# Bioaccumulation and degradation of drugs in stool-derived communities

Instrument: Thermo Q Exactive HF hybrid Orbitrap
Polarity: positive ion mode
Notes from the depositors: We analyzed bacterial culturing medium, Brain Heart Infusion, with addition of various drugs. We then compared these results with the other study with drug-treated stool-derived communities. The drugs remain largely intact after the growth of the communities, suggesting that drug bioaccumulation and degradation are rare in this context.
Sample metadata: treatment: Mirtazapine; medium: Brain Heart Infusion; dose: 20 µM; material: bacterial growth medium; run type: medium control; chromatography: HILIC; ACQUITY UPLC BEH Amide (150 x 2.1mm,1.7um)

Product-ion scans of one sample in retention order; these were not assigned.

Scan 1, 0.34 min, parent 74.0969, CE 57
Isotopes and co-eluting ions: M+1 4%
73.838 21 | 74.097 999

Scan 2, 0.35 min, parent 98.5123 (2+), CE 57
55.935 253 | 56.943 999 | 57.935 150 | 71.930 44 | 72.938 699 | 87.004 202 | 90.948 200 | 113.964 199 | 131.975 80 | 166.445 47

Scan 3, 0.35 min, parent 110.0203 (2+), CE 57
72.937 148 | 87.005 999 | 90.948 103 | 96.010 160 | 113.964 445 | 121.393 68 | 131.974 184 | 155.031 69 | 166.735 75 | 176.555 64

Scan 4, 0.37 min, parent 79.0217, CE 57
61.011 219 | 62.019 79 | 62.991 35 | 63.998 999 | 79.022 929

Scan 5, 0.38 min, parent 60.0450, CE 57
60.045 999 | 60.081 24

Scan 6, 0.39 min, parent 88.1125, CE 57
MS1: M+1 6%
70.066 239 | 86.007 163 | 88.112 999

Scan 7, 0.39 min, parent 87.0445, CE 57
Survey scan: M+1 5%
54.886 18 | 61.756 17 | 87.045 999

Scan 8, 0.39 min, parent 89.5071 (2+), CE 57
55.935 151 | 72.938 669 | 75.496 83 | 84.502 96 | 87.004 838 | 96.010 241 | 99.948 85 | 108.959 291 | 113.964 999 | 131.974 850

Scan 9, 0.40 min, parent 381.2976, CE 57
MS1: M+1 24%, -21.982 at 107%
80.895 81 | 101.984 80 | 358.214 262 | 376.220 89 | 381.297 999

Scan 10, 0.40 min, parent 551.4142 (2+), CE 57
81.070 391 | 95.086 580 | 146.974 346 | 164.985 874 | 267.268 381 | 313.273 584 | 341.305 999 | 357.209 390 | 413.235 471 | 431.246 333

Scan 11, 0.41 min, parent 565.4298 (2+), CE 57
81.070 302 | 95.086 402 | 164.985 557 | 267.268 317 | 282.279 322 | 310.311 309 | 341.305 999 | 357.209 409 | 413.234 400 | 431.246 313

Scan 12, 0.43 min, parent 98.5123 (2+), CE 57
55.935 327 | 56.943 999 | 70.066 176 | 72.938 899 | 84.120 85 | 87.004 369 | 90.948 301 | 113.964 318 | 131.975 257 | 182.781 80

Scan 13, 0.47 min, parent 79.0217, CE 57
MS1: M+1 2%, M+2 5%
61.011 244 | 62.019 67 | 62.990 36 | 63.998 999 | 79.022 920

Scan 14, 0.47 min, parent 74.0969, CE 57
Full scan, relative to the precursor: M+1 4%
56.050 24 | 57.034 15 | 57.071 22 | 74.097 999

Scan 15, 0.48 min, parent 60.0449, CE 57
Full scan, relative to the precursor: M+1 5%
60.045 999 | 60.081 17

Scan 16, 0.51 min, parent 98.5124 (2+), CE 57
55.055 184 | 55.935 285 | 56.943 999 | 57.935 145 | 70.066 291 | 72.938 947 | 87.005 240 | 90.948 472 | 113.964 186 | 131.974 201

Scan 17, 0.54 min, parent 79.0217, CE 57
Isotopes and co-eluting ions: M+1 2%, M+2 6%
61.011 229 | 62.019 74 | 62.991 34 | 63.998 999 | 79.022 921

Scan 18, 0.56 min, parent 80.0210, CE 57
62.011 106 | 62.015 266 | 62.990 25 | 63.018 31 | 63.022 76 | 63.998 641 | 64.998 448 | 65.002 539 | 80.021 246 | 80.025 999

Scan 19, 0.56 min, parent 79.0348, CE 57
61.011 220 | 62.019 74 | 62.990 38 | 63.998 999

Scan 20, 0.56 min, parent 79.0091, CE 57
61.011 222 | 62.019 71 | 62.990 37 | 63.998 999

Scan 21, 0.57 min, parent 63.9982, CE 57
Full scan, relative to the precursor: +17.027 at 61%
56.908 8 | 59.967 89 | 63.998 999

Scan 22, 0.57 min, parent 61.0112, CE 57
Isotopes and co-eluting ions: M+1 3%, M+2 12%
59.967 36 | 61.011 999 | 61.040 15

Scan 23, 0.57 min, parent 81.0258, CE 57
63.007 229 | 64.015 74 | 64.986 38 | 65.994 999

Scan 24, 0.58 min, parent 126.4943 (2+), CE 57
62.019 999 | 70.958 184 | 72.937 172 | 79.022 211 | 90.948 187 | 116.480 212 | 116.909 159 | 134.920 469 | 152.930 456 | 185.965 255

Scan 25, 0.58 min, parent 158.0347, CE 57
53.039 39 | 61.011 49 | 63.998 321 | 64.998 48 | 65.002 82 | 79.022 999 | 80.021 173 | 80.025 661 | 95.050 65 | 140.053 87

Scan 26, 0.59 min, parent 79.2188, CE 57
61.011 225 | 62.019 73 | 62.990 40 | 63.998 999

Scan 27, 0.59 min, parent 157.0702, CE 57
61.011 56 | 63.998 220 | 79.022 999

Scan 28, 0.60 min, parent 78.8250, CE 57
61.011 224 | 62.019 73 | 62.990 41 | 63.998 999

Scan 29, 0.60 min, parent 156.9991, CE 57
61.011 67 | 63.998 215 | 79.022 999

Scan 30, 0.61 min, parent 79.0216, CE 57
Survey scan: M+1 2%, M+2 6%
61.011 229 | 62.019 70 | 62.990 39 | 63.998 999 | 79.022 875

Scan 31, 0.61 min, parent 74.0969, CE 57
56.050 11 | 57.070 19 | 74.097 999

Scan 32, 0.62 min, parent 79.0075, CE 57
61.011 219 | 62.019 73 | 62.990 40 | 63.998 999

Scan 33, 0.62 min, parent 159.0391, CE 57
61.011 73 | 63.007 51 | 63.998 237 | 65.994 244 | 79.022 996 | 81.017 999

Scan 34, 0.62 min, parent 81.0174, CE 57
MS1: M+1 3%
63.007 226 | 64.015 70 | 64.986 36 | 65.994 999 | 81.017 873

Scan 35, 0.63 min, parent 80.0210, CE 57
62.011 153 | 62.015 406 | 62.990 40 | 63.018 45 | 63.022 120 | 63.998 999 | 64.998 646 | 65.002 821 | 80.021 381

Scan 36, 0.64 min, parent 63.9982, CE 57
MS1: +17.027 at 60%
50.707 23 | 59.056 22 | 59.967 77 | 59.982 20 | 63.998 999

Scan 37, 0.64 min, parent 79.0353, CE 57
61.011 235 | 62.019 72 | 62.991 40 | 63.998 999

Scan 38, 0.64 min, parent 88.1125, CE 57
70.066 125 | 88.112 999

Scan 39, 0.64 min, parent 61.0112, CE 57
57.627 12 | 61.011 999

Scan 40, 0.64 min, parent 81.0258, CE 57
63.007 234 | 64.015 73 | 64.986 40 | 65.994 999

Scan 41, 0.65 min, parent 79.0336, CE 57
61.011 225 | 62.019 69 | 62.990 39 | 63.998 999

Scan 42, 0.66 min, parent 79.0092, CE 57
61.011 235 | 62.019 75 | 62.990 37 | 63.998 999

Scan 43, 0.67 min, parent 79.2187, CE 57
61.011 231 | 62.019 75 | 62.990 39 | 63.998 999

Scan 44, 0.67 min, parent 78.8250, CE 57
61.011 230 | 62.019 78 | 62.990 42 | 63.998 999

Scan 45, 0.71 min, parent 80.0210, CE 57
62.011 167 | 62.015 446 | 62.990 46 | 63.018 47 | 63.022 132 | 63.998 999 | 64.998 690 | 65.002 871 | 80.021 404

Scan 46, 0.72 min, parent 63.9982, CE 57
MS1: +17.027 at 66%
51.853 16 | 52.634 19 | 54.037 17 | 59.967 85 | 63.998 999

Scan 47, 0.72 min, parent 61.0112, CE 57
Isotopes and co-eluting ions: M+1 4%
51.218 13 | 61.011 999

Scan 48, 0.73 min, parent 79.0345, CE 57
61.011 223 | 62.019 68 | 62.990 37 | 63.998 999

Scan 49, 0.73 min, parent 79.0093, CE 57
61.011 232 | 62.019 75 | 62.991 36 | 63.998 999

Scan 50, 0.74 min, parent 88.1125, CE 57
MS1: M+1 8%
70.066 107 | 71.050 186 | 88.113 999

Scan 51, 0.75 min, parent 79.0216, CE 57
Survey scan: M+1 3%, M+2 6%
61.011 235 | 62.019 72 | 62.990 38 | 63.998 999 | 79.022 946

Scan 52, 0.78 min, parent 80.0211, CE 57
62.011 99 | 62.014 280 | 62.991 21 | 63.018 29 | 63.022 80 | 63.998 629 | 64.998 420 | 65.002 530 | 80.021 265 | 80.025 999

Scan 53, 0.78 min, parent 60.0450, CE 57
60.045 999 | 60.081 18

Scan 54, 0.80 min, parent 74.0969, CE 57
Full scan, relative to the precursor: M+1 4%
56.050 12 | 57.070 15 | 74.097 999

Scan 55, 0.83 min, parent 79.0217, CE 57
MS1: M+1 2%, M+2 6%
61.011 232 | 62.019 75 | 62.990 36 | 63.998 999 | 79.022 942

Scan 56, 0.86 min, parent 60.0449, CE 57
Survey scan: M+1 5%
60.045 999 | 60.081 19

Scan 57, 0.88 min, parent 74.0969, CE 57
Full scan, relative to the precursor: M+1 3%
56.050 13 | 57.034 8 | 57.070 18 | 74.097 999

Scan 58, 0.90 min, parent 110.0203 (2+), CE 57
65.039 116 | 82.065 183 | 82.071 134 | 87.004 999 | 96.010 217 | 100.081 277 | 104.921 131 | 113.964 243 | 131.974 307 | 199.192 114

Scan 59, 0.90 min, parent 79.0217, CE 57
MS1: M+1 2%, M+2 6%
61.011 235 | 62.019 70 | 62.991 39 | 63.998 999 | 79.022 968

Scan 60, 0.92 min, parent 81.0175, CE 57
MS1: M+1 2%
63.007 240 | 64.015 79 | 64.986 39 | 65.994 999 | 81.017 946

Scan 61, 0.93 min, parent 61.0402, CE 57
61.011 56 | 61.040 999

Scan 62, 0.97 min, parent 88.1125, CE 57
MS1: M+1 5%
60.081 27 | 70.066 55 | 71.050 32 | 88.113 999

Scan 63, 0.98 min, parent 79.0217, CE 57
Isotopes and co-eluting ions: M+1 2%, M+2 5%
61.011 230 | 62.019 73 | 62.991 39 | 63.998 999 | 79.022 970

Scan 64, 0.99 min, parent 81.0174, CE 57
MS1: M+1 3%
63.007 245 | 64.015 68 | 64.986 42 | 65.994 999 | 81.017 981

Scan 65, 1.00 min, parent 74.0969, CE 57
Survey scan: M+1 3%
55.893 5 | 56.050 9 | 57.070 24 | 59.996 6 | 74.097 999

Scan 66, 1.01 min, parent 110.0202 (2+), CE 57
82.066 315 | 87.005 999 | 96.010 201 | 100.081 223 | 113.964 405 | 146.413 153

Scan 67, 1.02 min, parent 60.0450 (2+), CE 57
60.045 999 | 120.112 5

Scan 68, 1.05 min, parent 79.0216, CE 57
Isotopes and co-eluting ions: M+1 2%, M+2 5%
61.011 234 | 62.019 73 | 62.990 38 | 63.998 999 | 79.022 952

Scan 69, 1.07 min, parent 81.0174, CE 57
63.007 256 | 64.015 77 | 64.986 39 | 65.994 999 | 81.017 976

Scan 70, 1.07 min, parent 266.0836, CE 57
72.081 507 | 110.060 46 | 115.055 24 | 167.073 36 | 179.073 23 | 180.081 22 | 194.084 202 | 195.092 999 | 209.107 119 | 235.123 24

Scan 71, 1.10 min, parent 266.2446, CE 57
65.039 34 | 72.081 514 | 110.060 43 | 115.055 37 | 167.073 65 | 168.081 32 | 180.081 36 | 194.084 284 | 195.092 999 | 209.107 128

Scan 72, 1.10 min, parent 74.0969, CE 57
56.050 16 | 57.070 21 | 58.028 6 | 64.023 5 | 74.097 999

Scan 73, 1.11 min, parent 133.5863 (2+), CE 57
58.066 303 | 79.042 115 | 91.055 293 | 94.563 147 | 108.069 116 | 117.058 231 | 118.065 521 | 119.060 129 | 133.586 999 | 209.107 566

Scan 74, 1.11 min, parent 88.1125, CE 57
60.081 40 | 70.066 56 | 88.112 999

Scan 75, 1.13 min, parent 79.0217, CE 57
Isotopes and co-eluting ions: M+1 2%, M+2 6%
61.011 242 | 62.019 72 | 62.990 36 | 63.998 999 | 79.022 971

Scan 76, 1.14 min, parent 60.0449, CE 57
60.045 999 | 60.081 19

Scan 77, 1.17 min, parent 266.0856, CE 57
65.039 30 | 72.081 508 | 110.060 49 | 115.055 33 | 167.073 47 | 168.081 33 | 193.076 32 | 194.084 283 | 195.092 999 | 209.108 124

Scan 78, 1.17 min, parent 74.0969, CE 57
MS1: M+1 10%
51.905 5 | 56.050 15 | 57.070 15 | 66.915 6 | 74.097 999

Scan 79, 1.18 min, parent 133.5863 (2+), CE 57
58.066 281 | 78.047 120 | 79.042 124 | 91.055 300 | 94.563 161 | 117.058 178 | 118.065 530 | 119.061 155 | 133.586 999 | 209.108 630

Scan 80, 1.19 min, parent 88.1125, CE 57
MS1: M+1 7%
60.081 32 | 70.066 63 | 88.112 999

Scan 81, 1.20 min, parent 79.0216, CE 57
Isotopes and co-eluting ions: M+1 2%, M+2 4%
61.011 228 | 62.019 76 | 62.991 35 | 63.998 999 | 79.022 973

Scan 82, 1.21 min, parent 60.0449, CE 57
60.045 999 | 60.081 22

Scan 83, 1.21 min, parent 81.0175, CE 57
63.007 227 | 64.015 78 | 64.986 37 | 65.994 999 | 81.017 972

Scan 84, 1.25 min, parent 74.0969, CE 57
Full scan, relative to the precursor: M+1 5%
56.050 13 | 57.071 19 | 74.097 999

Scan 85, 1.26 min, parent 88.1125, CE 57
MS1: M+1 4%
60.081 38 | 68.991 26 | 70.066 76 | 88.113 999

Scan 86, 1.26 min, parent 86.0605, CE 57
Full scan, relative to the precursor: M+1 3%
57.058 7 | 68.050 12 | 69.034 76 | 69.070 14 | 86.060 999

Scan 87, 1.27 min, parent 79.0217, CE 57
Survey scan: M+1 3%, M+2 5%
61.011 241 | 62.019 75 | 62.990 39 | 63.998 999 | 79.022 984

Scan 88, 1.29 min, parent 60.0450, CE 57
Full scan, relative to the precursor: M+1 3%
60.045 999 | 60.081 25

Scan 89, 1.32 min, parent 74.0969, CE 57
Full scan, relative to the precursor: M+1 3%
56.050 19 | 57.070 22 | 74.097 999

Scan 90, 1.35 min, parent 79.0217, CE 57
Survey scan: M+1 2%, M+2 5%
61.011 231 | 62.019 72 | 62.990 34 | 63.998 999 | 79.022 936

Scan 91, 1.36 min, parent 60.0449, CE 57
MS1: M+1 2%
60.045 999 | 60.081 26

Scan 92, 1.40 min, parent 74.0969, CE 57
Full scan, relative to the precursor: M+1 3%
56.050 18 | 57.070 25 | 74.097 999

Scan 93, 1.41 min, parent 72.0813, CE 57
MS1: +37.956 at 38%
53.039 51 | 55.055 999 | 56.050 114 | 57.058 521 | 72.081 766

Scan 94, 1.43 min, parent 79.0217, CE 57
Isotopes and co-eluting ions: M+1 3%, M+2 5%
61.011 226 | 62.019 70 | 62.991 35 | 63.998 999 | 79.022 919

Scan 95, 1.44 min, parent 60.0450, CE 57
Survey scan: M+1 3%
53.075 5 | 60.045 999

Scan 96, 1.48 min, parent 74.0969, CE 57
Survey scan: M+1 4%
56.050 13 | 57.071 23 | 58.066 114 | 59.074 76 | 74.097 999

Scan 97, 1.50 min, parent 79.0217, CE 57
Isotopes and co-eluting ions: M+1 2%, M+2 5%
61.011 246 | 62.019 64 | 62.990 34 | 63.998 999 | 79.022 913

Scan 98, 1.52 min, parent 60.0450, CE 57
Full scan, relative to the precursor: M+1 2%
60.045 999 | 60.081 20

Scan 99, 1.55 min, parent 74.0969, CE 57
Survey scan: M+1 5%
56.050 17 | 57.070 19 | 58.066 39 | 59.074 17 | 64.096 5 | 71.039 5 | 74.097 999

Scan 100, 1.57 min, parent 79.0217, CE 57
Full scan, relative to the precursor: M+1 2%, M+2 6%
61.011 216 | 62.019 76 | 62.990 33 | 63.998 999 | 79.022 963

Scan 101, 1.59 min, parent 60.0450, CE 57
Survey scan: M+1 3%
60.045 999 | 60.081 24

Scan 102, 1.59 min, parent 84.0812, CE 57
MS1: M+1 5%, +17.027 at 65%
54.387 28 | 56.050 225 | 63.826 29 | 84.081 999

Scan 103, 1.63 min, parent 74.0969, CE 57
56.050 15 | 57.071 47 | 74.097 999

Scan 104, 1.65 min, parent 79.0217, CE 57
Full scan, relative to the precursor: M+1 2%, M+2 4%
61.011 236 | 62.019 72 | 62.991 39 | 63.998 999 | 79.022 951

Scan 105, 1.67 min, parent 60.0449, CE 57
60.045 999 | 60.081 57

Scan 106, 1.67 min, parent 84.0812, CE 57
55.018 31 | 56.050 361 | 84.081 999

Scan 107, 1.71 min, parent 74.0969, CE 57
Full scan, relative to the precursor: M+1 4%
56.050 21 | 57.070 270 | 58.983 7 | 65.917 8 | 74.097 999

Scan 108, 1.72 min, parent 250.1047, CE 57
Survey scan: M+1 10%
86.072 28 | 114.066 999 | 207.992 36

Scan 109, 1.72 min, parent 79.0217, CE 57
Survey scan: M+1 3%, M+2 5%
61.011 235 | 62.019 75 | 62.990 44 | 63.998 999 | 79.022 954

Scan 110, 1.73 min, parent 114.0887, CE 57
72.045 215 | 86.072 999 | 104.082 171 | 114.091 68

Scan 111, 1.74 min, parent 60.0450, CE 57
60.045 999 | 60.081 235

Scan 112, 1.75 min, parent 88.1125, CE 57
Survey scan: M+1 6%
55.903 18 | 57.045 66 | 60.081 27 | 70.066 46 | 88.112 999

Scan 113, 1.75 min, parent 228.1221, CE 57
86.072 27 | 114.066 999 | 115.064 95 | 115.070 705

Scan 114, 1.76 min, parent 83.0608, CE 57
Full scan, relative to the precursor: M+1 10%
55.055 11 | 56.050 91 | 83.061 999

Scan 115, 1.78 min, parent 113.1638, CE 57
51.072 505 | 69.045 734 | 70.029 521 | 86.072 999 | 89.863 425 | 96.008 427 | 96.045 613

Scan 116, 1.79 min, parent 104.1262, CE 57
58.066 245 | 59.074 50 | 60.081 999 | 104.128 21

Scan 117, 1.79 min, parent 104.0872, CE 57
58.066 241 | 59.074 57 | 60.081 999

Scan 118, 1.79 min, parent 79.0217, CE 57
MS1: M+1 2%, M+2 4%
61.011 232 | 62.019 71 | 62.990 31 | 63.998 999 | 79.022 948
